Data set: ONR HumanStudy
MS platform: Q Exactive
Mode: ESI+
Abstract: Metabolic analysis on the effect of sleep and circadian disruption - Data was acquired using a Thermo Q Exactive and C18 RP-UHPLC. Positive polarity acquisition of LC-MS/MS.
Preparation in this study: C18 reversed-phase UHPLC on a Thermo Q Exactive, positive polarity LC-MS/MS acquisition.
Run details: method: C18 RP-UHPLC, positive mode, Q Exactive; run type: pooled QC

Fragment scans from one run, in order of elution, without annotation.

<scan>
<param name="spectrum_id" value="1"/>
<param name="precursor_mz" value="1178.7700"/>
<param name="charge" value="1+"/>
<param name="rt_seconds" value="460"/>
<msms>
  <peak mz="90.977" intensity="30"/>
  <peak mz="158.964" intensity="40"/>
  <peak mz="226.920" intensity="3"/>
  <peak mz="226.930" intensity="5"/>
  <peak mz="226.951" intensity="100"/>
  <peak mz="227.958" intensity="5"/>
  <peak mz="294.943" intensity="4"/>
  <peak mz="362.926" intensity="14"/>
  <peak mz="430.914" intensity="10"/>
  <peak mz="498.907" intensity="3"/>
</msms>
</scan>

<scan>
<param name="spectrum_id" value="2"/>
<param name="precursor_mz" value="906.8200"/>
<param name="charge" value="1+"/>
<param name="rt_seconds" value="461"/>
<msms>
  <peak mz="90.976" intensity="41"/>
  <peak mz="158.964" intensity="47"/>
  <peak mz="184.076" intensity="2"/>
  <peak mz="226.951" intensity="100"/>
  <peak mz="227.958" intensity="3"/>
  <peak mz="294.943" intensity="4"/>
  <peak mz="362.926" intensity="15"/>
  <peak mz="430.914" intensity="13"/>
</msms>
</scan>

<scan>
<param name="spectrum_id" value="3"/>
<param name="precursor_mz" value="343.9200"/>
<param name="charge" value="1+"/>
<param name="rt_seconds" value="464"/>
<msms>
  <peak mz="84.960" intensity="32"/>
  <peak mz="149.940" intensity="28"/>
  <peak mz="151.940" intensity="21"/>
  <peak mz="208.886" intensity="36"/>
  <peak mz="209.879" intensity="26"/>
  <peak mz="226.893" intensity="35"/>
  <peak mz="239.887" intensity="25"/>
  <peak mz="253.884" intensity="18"/>
  <peak mz="256.882" intensity="39"/>
  <peak mz="269.897" intensity="33"/>
  <peak mz="280.872" intensity="21"/>
  <peak mz="297.891" intensity="100"/>
  <peak mz="298.898" intensity="25"/>
  <peak mz="299.887" intensity="31"/>
</msms>
</scan>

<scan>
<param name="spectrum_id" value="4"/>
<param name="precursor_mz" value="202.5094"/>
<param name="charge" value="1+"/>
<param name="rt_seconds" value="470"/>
<msms>
  <peak mz="55.935" intensity="19"/>
  <peak mz="84.960" intensity="21"/>
  <peak mz="88.968" intensity="22"/>
  <peak mz="111.968" intensity="42"/>
  <peak mz="125.964" intensity="28"/>
  <peak mz="128.951" intensity="100"/>
  <peak mz="129.979" intensity="20"/>
  <peak mz="131.974" intensity="20"/>
  <peak mz="132.971" intensity="33"/>
  <peak mz="139.984" intensity="36"/>
  <peak mz="146.961" intensity="74"/>
  <peak mz="155.977" intensity="27"/>
  <peak mz="158.961" intensity="27"/>
  <peak mz="160.967" intensity="16"/>
</msms>
</scan>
